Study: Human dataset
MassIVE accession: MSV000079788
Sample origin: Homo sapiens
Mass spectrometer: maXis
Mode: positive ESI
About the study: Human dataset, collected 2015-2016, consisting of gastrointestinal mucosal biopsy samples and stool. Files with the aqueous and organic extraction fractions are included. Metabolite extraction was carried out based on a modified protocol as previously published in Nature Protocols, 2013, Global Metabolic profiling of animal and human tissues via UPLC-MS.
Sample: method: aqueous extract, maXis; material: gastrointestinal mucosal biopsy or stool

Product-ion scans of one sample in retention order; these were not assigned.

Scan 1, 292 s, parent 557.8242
mz,intensity
111.0387,82
120.0477,46
144.0748,48
157.1030,46
166.0947,75
171.1105,52
177.1130,100
189.0482,49
192.0678,46
233.0636,68
251.0795,48
271.1209,58
277.0901,52
394.1895,49
394.7071,48
416.4733,50
435.2014,99
435.7520,50
452.2601,48
492.2675,44
535.2833,62
553.2639,61

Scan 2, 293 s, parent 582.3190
mz,intensity
110.0739,2
111.0764,2
129.1033,2
133.0872,2
144.0757,3
182.0597,2
185.0964,2
201.1241,2
226.1529,2
296.1615,2
301.1623,2
345.6893,2
428.2048,2
452.1810,2
459.2206,2
554.3202,2
557.8071,3
558.0040,2
573.3071,2
579.8163,6
580.3139,2
582.3207,100

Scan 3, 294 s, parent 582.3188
mz,intensity
133.0848,5
134.0886,1
144.0753,4
145.0743,1
166.0875,1
177.1107,2
196.0817,2
199.1037,2
221.1360,2
249.1179,1
331.1769,1
355.3845,1
391.2051,2
455.2159,2
473.1210,1
475.9043,1
479.9244,2
579.3140,3
579.8034,3
580.3114,3
580.8031,2
582.3201,100

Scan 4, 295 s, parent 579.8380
mz,intensity
110.0732,28
129.1001,62
133.0843,100
144.0785,93
166.0875,30
177.1136,80
188.0941,27
190.0485,26
196.0885,25
210.1118,43
221.0834,32
222.1477,26
229.0250,28
284.1240,25
347.1784,24
375.1155,26
395.9574,25
473.1686,28
507.2694,52
551.2955,29
552.2884,25
577.2509,32

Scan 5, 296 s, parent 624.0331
mz,intensity
393.9698,2
455.9864,2
475.9922,3
477.9876,5
540.0049,13
558.0151,4
622.0288,100
624.0319,2

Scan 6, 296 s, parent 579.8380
mz,intensity
110.0686,37
133.0855,100
144.0756,14
146.0949,17
155.0988,29
166.0859,16
173.1277,24
177.1118,41
215.1463,14
221.1431,14
225.0964,24
226.1612,15
228.1013,16
244.1267,15
246.1771,15
259.1559,14
377.2115,14
391.1527,15
528.6242,15
556.2336,14
557.8189,15
569.7958,14

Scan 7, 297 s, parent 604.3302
mz,intensity
129.0551,1
133.0834,4
135.1010,1
144.0766,2
166.0904,2
177.1097,2
187.1378,1
219.1524,1
221.1349,3
243.0981,1
284.1812,1
292.1644,1
359.1916,2
359.3274,1
384.2870,1
435.8640,1
569.3066,2
601.3341,4
601.8234,4
602.3245,3
602.7303,1
604.3325,100

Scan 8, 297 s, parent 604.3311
mz,intensity
110.0752,2
120.0826,2
129.1010,2
133.0897,2
144.0762,3
177.1089,3
179.1339,2
228.1134,1
322.1416,2
401.6845,1
407.6984,1
409.1987,1
454.5287,1
468.2336,1
528.5740,1
581.2450,1
587.7164,1
596.3037,1
601.3308,5
601.8273,6
602.3286,3
604.3342,100

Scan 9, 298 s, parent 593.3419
mz,intensity
102.0690,29
117.0905,19
124.0773,17
133.0849,100
144.0753,84
166.0916,16
177.1107,60
188.1024,22
189.1019,17
221.1402,23
283.1647,19
314.1863,17
330.1582,16
331.1679,22
381.9149,18
382.2432,18
435.2121,25
481.2558,24
510.2638,22
555.2110,17
567.2921,19
568.2942,19

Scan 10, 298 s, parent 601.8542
mz,intensity
124.0793,47
133.0846,66
134.0841,54
144.0779,99
146.0685,51
166.0899,85
174.0744,51
175.0895,53
177.1145,100
186.1020,46
199.1049,57
208.1026,47
221.1377,60
265.1601,79
270.7462,53
309.1935,51
419.2361,55
469.3152,47
506.7677,47
558.0330,62
565.9213,54
586.9351,53

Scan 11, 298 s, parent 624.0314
mz,intensity
393.9695,3
415.9724,2
455.9857,2
475.9928,3
477.9882,5
540.0046,13
558.0154,5
622.0285,100
624.0322,3

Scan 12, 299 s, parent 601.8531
mz,intensity
111.0450,21
124.0797,49
131.0753,21
133.0845,100
144.0766,36
177.1120,58
187.1134,21
210.1234,22
211.1223,21
213.0837,26
221.1381,28
223.1569,35
312.1543,23
319.1964,30
343.2069,22
394.2066,20
397.2935,22
402.7108,23
486.8014,20
498.7533,21
507.2713,28
511.7756,21

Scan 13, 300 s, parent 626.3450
mz,intensity
129.0997,3
133.0876,2
144.0748,6
166.0906,3
177.1086,2
188.0998,3
210.1114,2
289.9400,4
393.9745,3
394.9741,3
413.9727,2
477.0016,2
478.9931,3
541.0112,9
542.0118,4
559.0046,5
622.0241,6
623.0306,60
623.3394,3
623.8392,2
624.0325,21
626.3458,100

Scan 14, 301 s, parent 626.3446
mz,intensity
144.0759,4
166.0902,6
177.1104,4
291.9318,2
347.1749,3
353.9557,3
393.9702,3
394.9807,4
475.9921,2
477.9911,3
478.9979,3
479.9826,3
540.0073,5
541.0083,6
542.0047,5
559.0113,4
622.0257,4
623.0288,58
623.3434,4
623.8383,6
624.0270,24
626.3464,100

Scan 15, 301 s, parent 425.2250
mz,intensity
114.0069,33
118.0456,37
133.0850,48
160.0553,35
175.0868,38
189.0431,71
190.1776,43
195.0471,33
201.0018,51
207.0548,50
212.0544,35
218.1019,32
233.0698,45
251.0851,44
267.0551,33
271.9625,39
277.1002,53
287.1549,35
295.1943,34
333.8735,36
423.2197,100
425.2201,62

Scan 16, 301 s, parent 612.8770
mz,intensity
110.0656,22
117.0961,17
127.0889,15
133.0853,33
136.0710,29
144.0760,30
159.0962,26
166.0868,38
177.1105,100
188.1006,15
200.1442,23
212.1443,18
214.0938,15
266.1874,19
339.6512,16
388.9596,17
418.0872,15
496.2717,15
496.7995,18
559.2560,16
564.2371,15
576.7482,16

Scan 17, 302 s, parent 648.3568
mz,intensity
133.0850,4
144.0764,3
144.0969,2
155.0833,3
166.0896,2
175.1026,2
177.1094,4
178.1134,2
188.0919,2
201.1216,2
221.1367,2
257.0999,2
263.1472,3
283.1690,3
463.2369,2
525.2927,2
622.0311,2
626.8087,2
645.3476,5
645.8575,6
646.3409,2
648.3582,100

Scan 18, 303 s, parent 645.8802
mz,intensity
102.0529,25
124.0808,19
129.1034,28
133.0851,100
144.0779,46
166.0900,46
175.0947,24
177.1122,62
188.1018,36
189.1059,27
199.0917,18
200.1385,24
201.1167,20
221.1356,23
223.1449,23
228.1404,29
351.1838,23
353.7058,20
432.2568,17
607.5172,19
622.0283,19
644.0108,72

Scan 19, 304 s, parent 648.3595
mz,intensity
127.0860,3
133.0536,2
133.0856,9
142.0886,2
144.0741,3
155.1013,2
166.0866,4
177.1121,4
183.1505,2
188.1029,4
205.0903,2
225.0961,4
274.1098,2
277.0999,2
283.1804,2
374.2258,2
472.2731,2
523.4435,2
569.2544,2
645.3549,4
645.8523,3
648.3588,100

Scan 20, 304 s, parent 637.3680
mz,intensity
133.0860,67
144.0760,100
155.0990,33
166.0889,31
177.1085,62
178.1151,25
188.1032,51
221.1402,38
229.1215,22
243.1219,26
265.1632,21
374.2219,23
389.1558,19
437.2314,18
441.2531,18
451.6607,18
475.9305,21
527.2798,28
594.6650,20
602.0215,66
613.3407,21
614.2989,19

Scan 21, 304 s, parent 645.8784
mz,intensity
122.0601,16
131.0661,17
133.0850,100
133.1041,15
142.1076,16
144.0737,33
145.0863,16
155.0977,24
166.0884,46
168.0590,16
177.1115,45
183.1590,16
188.1016,36
195.0693,22
210.1242,31
213.0860,19
219.1259,21
241.1073,16
257.1988,16
262.1234,15
521.2829,16
644.0008,47

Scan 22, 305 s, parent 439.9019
mz,intensity
102.9718,26
124.0815,23
133.0852,52
145.0179,25
155.0914,24
166.0936,24
174.0710,47
177.1138,34
207.0502,52
221.1446,30
230.1046,24
233.0720,48
251.0746,31
262.1230,26
278.9982,30
346.0632,23
348.9124,24
389.1519,25
437.2421,30
437.8933,100
438.2224,91

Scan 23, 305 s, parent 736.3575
mz,intensity
120.0798,68
129.1005,41
155.0807,24
185.0899,30
213.0910,68
215.1410,29
231.1506,27
249.1167,27
255.1465,25
270.1132,42
312.1522,26
315.1437,28
352.1168,25
371.2441,34
372.2384,34
442.7039,100
443.2049,58
468.1770,45
486.1779,29
622.0286,55
672.3313,57
673.3276,25

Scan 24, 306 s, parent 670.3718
mz,intensity
129.0972,2
133.0866,5
144.0757,9
155.0965,2
166.0909,3
175.0947,3
177.1115,4
188.1016,2
254.1407,2
277.0987,2
438.2523,2
470.2455,3
569.3058,3
569.3398,2
602.0081,3
611.3139,2
622.0252,8
623.0356,2
667.3691,5
667.8578,3
668.3691,4
670.3718,100

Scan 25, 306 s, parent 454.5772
mz,intensity
111.0386,15
133.0869,33
136.0756,15
137.0408,17
145.0180,23
177.1135,19
189.0391,34
218.0957,21
232.1384,16
233.0669,67
251.0819,15
262.1220,17
277.0972,29
284.1377,22
321.1214,16
437.8858,25
452.9042,100

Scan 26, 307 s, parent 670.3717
mz,intensity
133.0844,5
144.0775,8
146.0972,2
155.0995,3
177.1124,6
188.1065,2
266.1938,2
301.1451,2
364.2332,2
396.2309,2
418.9747,2
511.1991,2
602.0204,3
610.7293,3
622.0218,6
623.0219,5
648.8370,2
667.3718,7
667.7457,2
667.8585,5
668.3851,6
670.3725,100

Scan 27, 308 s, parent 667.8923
mz,intensity
102.0650,18
110.0697,12
124.0795,22
133.0864,35
134.0851,11
141.1100,12
144.0764,13
146.0914,26
155.0938,14
166.0875,16
177.1113,27
179.0352,11
210.1163,15
221.1304,13
242.0935,12
269.6992,12
300.1561,12
329.0940,11
354.6908,12
446.1998,11
622.0298,100
623.0266,18

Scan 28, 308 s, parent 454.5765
mz,intensity
102.0677,29
124.0803,51
133.0853,100
144.0754,23
147.0393,22
166.0848,36
177.1135,42
196.0851,23
218.1064,25
221.1368,27
233.0697,22
234.0743,22
242.1189,22
259.0872,28
283.7821,22
343.1961,22
375.1902,26
437.2529,24
452.9067,57

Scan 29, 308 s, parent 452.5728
mz,intensity
67.9608,29
121.0463,29
133.0872,100
134.0899,39
139.0331,28
142.0411,32
144.0755,55
146.0924,33
166.0872,52
177.1101,34
179.1151,28
188.1055,29
196.0849,41
218.0930,47
233.0695,31
277.0974,72
278.0913,33
341.2359,37
349.1833,38
359.2510,41
393.2098,40
425.6780,28

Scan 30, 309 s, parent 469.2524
mz,intensity
133.0875,25
138.0291,18
139.0327,26
144.0767,18
166.0884,19
177.1109,16
184.0577,18
189.0398,21
211.0412,12
218.0994,18
321.1217,18
328.1812,14
337.2070,16
340.2198,12
365.1413,16
365.9178,12
435.2136,14
467.2427,84
469.2543,100

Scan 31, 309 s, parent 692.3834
mz,intensity
115.0846,3
133.0859,6
144.0753,8
166.0887,6
177.1129,4
183.1085,3
185.0906,4
210.1199,2
221.1363,3
402.2234,3
518.0012,3
520.0024,3
540.0086,7
601.2835,2
602.0156,5
612.3055,4
622.0327,6
649.9964,3
689.3802,5
689.8710,5
690.3647,7
692.3835,100

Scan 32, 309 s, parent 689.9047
mz,intensity
122.0600,22
129.1051,35
133.0864,63
144.0771,47
166.0897,64
168.1002,28
177.1123,48
215.1346,26
221.1384,35
226.1127,23
232.1286,31
267.1526,23
393.9676,24
477.9862,32
499.9915,25
519.9922,33
540.0077,100
540.9902,26
602.0232,64
622.0218,40
649.9789,27
658.9926,28

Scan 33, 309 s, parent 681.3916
mz,intensity
105.0686,16
110.0688,16
115.0943,14
133.0847,33
136.0706,16
144.0761,33
166.0896,47
177.1143,60
185.0906,20
188.0999,21
190.1226,14
213.0798,19
227.1044,15
309.1918,14
462.0525,14
463.1697,15
481.9582,14
541.2778,14
544.6260,18
622.0237,100
623.0326,16
655.3193,19

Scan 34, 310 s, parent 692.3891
mz,intensity
129.1054,6
133.0854,26
150.0520,4
155.0980,11
168.0951,4
177.1139,27
210.1171,7
221.1360,6
426.2657,5
455.9985,5
477.9843,5
539.9946,9
602.0204,14
603.0337,6
622.0235,7
626.6293,4
641.4828,5
648.0219,5
648.9950,5
651.2735,5
690.3932,9
692.3832,100

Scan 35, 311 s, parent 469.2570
mz,intensity
133.0867,100
144.0749,38
145.0184,16
146.0937,15
160.0438,14
166.0884,21
175.0499,20
177.1113,77
188.1040,20
189.0421,14
210.1142,15
221.1372,16
233.0678,21
279.1193,18
284.0804,14
349.1795,14
394.2131,16
437.2304,30
467.2538,28
469.2522,53

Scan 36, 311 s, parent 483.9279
mz,intensity
133.0831,30
138.0351,20
145.0154,14
151.0581,8
163.0328,10
166.0938,13
166.9823,8
177.1096,13
218.0909,12
233.0708,20
240.1125,9
251.0838,12
277.0953,26
321.1238,10
339.1782,9
365.8303,9
438.2357,8
481.9205,45
482.2563,80
483.9259,100

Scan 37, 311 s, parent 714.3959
mz,intensity
133.0861,7
144.0744,4
166.0890,2
177.0833,2
177.1114,3
178.1164,4
184.1187,3
188.0986,4
201.1239,2
213.1484,2
232.1378,2
243.1254,3
376.9642,2
391.1765,4
429.7447,2
512.6717,3
552.9248,2
711.3953,5
711.9039,5
712.3776,5
712.6583,2
714.3966,100

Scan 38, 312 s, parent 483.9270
mz,intensity
120.0848,11
133.0862,21
139.0307,10
144.0768,19
166.0892,15
177.1094,23
182.0582,18
184.0578,9
189.0409,20
205.0143,12
218.1004,14
233.0691,17
240.1127,10
251.0831,20
263.1450,9
277.0958,19
321.1176,29
359.1896,15
436.2169,10
481.9229,61
482.2535,44
483.9294,100

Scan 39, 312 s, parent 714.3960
mz,intensity
102.0670,4
133.0839,9
144.0755,10
155.1137,4
166.0914,7
174.1322,4
177.1106,9
199.1431,4
226.1547,4
229.0552,4
247.0772,4
360.1843,4
394.7428,4
417.7445,5
440.7682,4
467.9881,4
606.0758,4
622.0226,6
658.3812,5
670.0776,4
711.8956,11
714.3972,100

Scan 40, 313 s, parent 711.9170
mz,intensity
102.0659,45
124.0795,42
129.1037,57
133.0843,100
144.0784,80
146.0922,27
155.0980,42
166.0900,80
177.1063,53
178.1162,24
188.1034,24
219.1200,24
223.1449,29
226.1181,33
321.7094,29
443.2159,25
526.5580,27
550.7789,24
576.3372,24
638.9297,26
672.8624,32
701.3868,27

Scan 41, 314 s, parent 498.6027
mz,intensity
133.0860,12
138.0351,6
140.0298,9
144.0730,15
166.0870,13
177.1126,10
183.0611,6
199.0884,5
207.0525,6
218.1015,11
240.1188,6
251.0854,8
259.0919,5
277.0921,6
287.1447,5
365.1458,6
391.1988,9
481.9442,6
482.5874,7
496.5953,43
496.9306,49
498.6037,100

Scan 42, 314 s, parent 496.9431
mz,intensity
133.0848,81
138.0351,43
139.0332,49
144.0781,96
145.0190,48
152.0591,73
166.0884,68
174.0721,69
177.1107,100
182.0638,46
196.0886,43
218.0960,59
233.0703,69
251.0834,49
262.1207,67
277.0946,45
435.2245,37
471.2141,41
481.2567,40

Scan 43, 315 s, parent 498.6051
mz,intensity
102.0667,47
124.0807,26
133.0873,62
139.0343,24
144.0756,88
160.0578,23
166.0876,36
174.0824,15
177.1119,66
189.0430,22
218.1049,24
233.0662,15
234.0728,15
277.0981,33
321.1136,15
347.1582,14
479.2374,19
479.2635,20
496.5978,88
496.9336,45
498.6043,100

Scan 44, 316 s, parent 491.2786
mz,intensity
102.0672,26
120.0783,15
124.0841,30
133.0860,100
134.0872,9
137.0385,10
144.0779,17
146.1045,11
152.0627,15
155.0977,14
166.0891,12
177.1125,24
182.0598,10
182.0867,11
189.0474,19
195.0582,11
210.1172,9
243.1296,11
318.8957,9
331.1752,11
375.1939,11
382.8684,9

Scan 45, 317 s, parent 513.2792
mz,intensity
133.0865,30
144.0742,31
166.0873,10
173.1287,8
177.1120,20
189.0434,10
196.0800,12
207.0512,13
218.0980,17
221.1335,10
233.0704,13
251.0815,13
277.0953,15
321.1246,8
328.1563,9
347.1622,10
391.1667,8
481.2803,12
496.6052,8
511.2710,65
511.6053,51
513.2772,100

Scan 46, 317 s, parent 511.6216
mz,intensity
102.0646,29
124.0803,36
133.0862,83
139.0472,27
144.0761,77
162.0355,31
166.0887,51
177.1108,100
188.1018,49
189.0432,26
221.1373,42
233.0697,38
240.1111,53
481.2740,26
496.6019,50

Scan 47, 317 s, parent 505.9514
mz,intensity
102.0665,50
124.0809,34
133.0852,100
139.0518,17
144.0759,72
145.0147,18
152.0560,25
166.0871,68
174.0722,30
177.1109,56
196.0863,21
221.1381,20
265.1620,16
277.0958,17
375.1891,17
435.1985,19
437.2316,21
463.2504,21
481.2635,17
482.2575,22

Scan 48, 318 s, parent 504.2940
mz,intensity
102.0675,41
124.0775,22
131.0572,24
133.0862,100
134.0850,17
137.0611,25
155.0978,23
166.0916,41
175.0911,19
177.1114,47
189.0442,15
196.0924,34
229.1155,17
232.1267,21
262.1249,18
265.1663,16
277.0989,17
331.1660,18
375.2033,16
441.2408,18
483.9427,25
484.2611,15

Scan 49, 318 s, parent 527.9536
mz,intensity
133.0857,25
144.0754,23
161.0652,8
166.0893,10
177.1114,17
188.0988,7
189.0444,19
207.0538,6
221.1369,8
233.0667,14
251.0818,6
262.1205,9
277.0927,10
303.1060,8
391.1649,6
405.2091,6
511.2703,7
511.6093,15
525.2886,8
525.9485,62
526.2834,84
527.9554,100

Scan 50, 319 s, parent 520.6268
mz,intensity
111.0429,18
126.0412,19
131.0571,19
133.0862,100
134.0900,20
144.0775,49
166.0881,53
174.0712,19
177.1095,95
188.1018,16
207.0246,16
221.1400,16
233.0706,20
277.0944,28
305.1424,14
394.2253,15
419.2363,16
437.2264,18
479.2424,15
481.2596,16

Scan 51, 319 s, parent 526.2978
mz,intensity
122.0656,35
133.0846,100
137.0650,35
138.0336,31
144.0740,67
148.0452,37
152.0593,47
162.0434,35
165.8194,30
166.0899,66
177.1111,95
188.1010,38
210.1201,45
218.0938,32
221.1378,57
232.1294,48
240.1102,34
284.1360,65
419.2207,30
511.2795,33

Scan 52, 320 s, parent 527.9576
mz,intensity
102.0668,20
124.0786,21
133.0858,62
135.0930,14
144.0749,33
146.0926,14
166.0912,24
168.1057,11
174.0719,11
177.1128,63
188.1031,14
190.1173,11
207.0511,12
221.1358,24
233.0775,14
239.1492,10
393.2049,14
479.2459,11
525.2882,16
525.9514,41
526.2775,65
527.9572,100

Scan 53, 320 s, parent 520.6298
mz,intensity
102.0671,43
124.0798,41
133.0851,100
134.0883,12
144.0759,39
155.1002,14
166.0895,19
174.0726,16
175.0938,15
177.1132,52
188.1016,16
218.0999,9
232.1440,9
240.1176,12
265.1236,9
265.1698,9
392.1989,12
393.2301,9
479.2506,12
504.2429,11
508.2699,9

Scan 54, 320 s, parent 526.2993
mz,intensity
124.0784,16
133.0868,100
134.0890,22
137.0619,16
144.0768,47
146.0933,15
155.0996,25
166.0892,38
177.1109,83
188.1006,16
190.1175,22
221.1345,16
227.1002,14
262.1332,14
265.1602,14
375.1966,22
409.1767,14
437.2351,13
481.2592,17

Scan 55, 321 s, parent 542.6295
mz,intensity
133.0855,7
138.0327,5
144.0758,22
145.0150,5
166.0900,5
167.0930,6
177.1113,8
178.1148,6
182.0591,4
188.0997,5
210.1167,7
221.1403,6
232.1312,5
233.0663,12
277.0976,6
419.2141,5
526.2731,4
540.6246,32
540.9575,47
542.6279,100

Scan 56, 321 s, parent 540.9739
mz,intensity
133.0854,100
139.0375,36
140.0322,36
144.0750,67
166.0874,86
177.1112,84
183.0617,31
188.1029,65
221.1375,59
232.1379,30
233.0695,69
321.1213,32
525.9495,38

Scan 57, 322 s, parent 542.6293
mz,intensity
102.0671,7
111.0420,6
122.0623,7
133.0847,19
144.0741,13
146.0938,6
156.0770,6
166.0899,22
174.0727,7
175.0845,6
177.1104,15
188.1007,15
204.0727,7
210.1136,6
233.0660,10
240.1096,6
255.1413,7
277.0946,8
538.7874,7
540.6234,45
540.9602,41
542.6307,100

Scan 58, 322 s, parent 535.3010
mz,intensity
102.0671,25
110.0719,17
131.0577,33
133.0850,100
144.0757,40
146.0915,30
155.0968,30
166.0882,39
174.0707,20
177.1103,38
188.0966,18
210.1132,29
221.1376,36
259.0824,21
265.1702,34
287.1472,23
306.1512,21
341.2291,17
435.2093,31
437.2266,19
463.2501,19
481.2591,19

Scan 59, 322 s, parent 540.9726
mz,intensity
102.0679,72
111.0417,18
124.0817,34
133.0853,100
144.0766,66
146.0923,40
166.0884,36
168.1048,17
177.1120,71
188.1030,17
210.1192,17
218.1012,21
221.1379,17
277.0923,16
437.2296,17
463.2544,23
481.2633,16
525.2844,19

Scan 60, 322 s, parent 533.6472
mz,intensity
102.0659,77
124.0787,30
131.0659,27
133.0854,100
134.0918,20
142.0911,16
144.0757,58
145.0792,14
146.0932,17
155.1001,37
157.0781,18
160.0503,19
166.0878,28
177.1107,61
188.1001,29
199.0954,16
221.1415,21
232.1299,22
259.0931,15
375.1973,15
518.5863,15
525.2832,17

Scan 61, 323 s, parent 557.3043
mz,intensity
133.0862,14
139.0327,6
144.0755,9
161.0455,4
166.0896,18
177.1107,16
188.1033,9
189.0472,6
221.1389,7
233.0684,8
273.0533,4
375.1907,4
540.6241,5
541.2943,5
555.2972,44
555.6315,30
557.3049,100

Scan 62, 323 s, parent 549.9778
mz,intensity
102.0679,30
121.0420,19
133.0869,100
144.0749,82
155.0967,27
161.0616,35
166.0897,70
174.0709,29
177.1116,58
178.1120,16
188.1051,26
196.0861,25
210.1178,33
221.1410,17
254.1490,17
261.1278,18
262.1249,25
321.1201,17
481.2636,21
527.9512,25

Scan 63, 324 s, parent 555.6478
mz,intensity
124.0759,33
131.0586,25
133.0861,100
139.0498,26
144.0765,80
166.0896,93
177.1130,98
178.1164,21
183.0575,27
188.0999,23
193.0653,23
221.1353,54
249.1140,22
262.1164,24
277.0897,30
331.1663,23
463.2408,28
481.2555,22
529.3066,21
552.2842,22
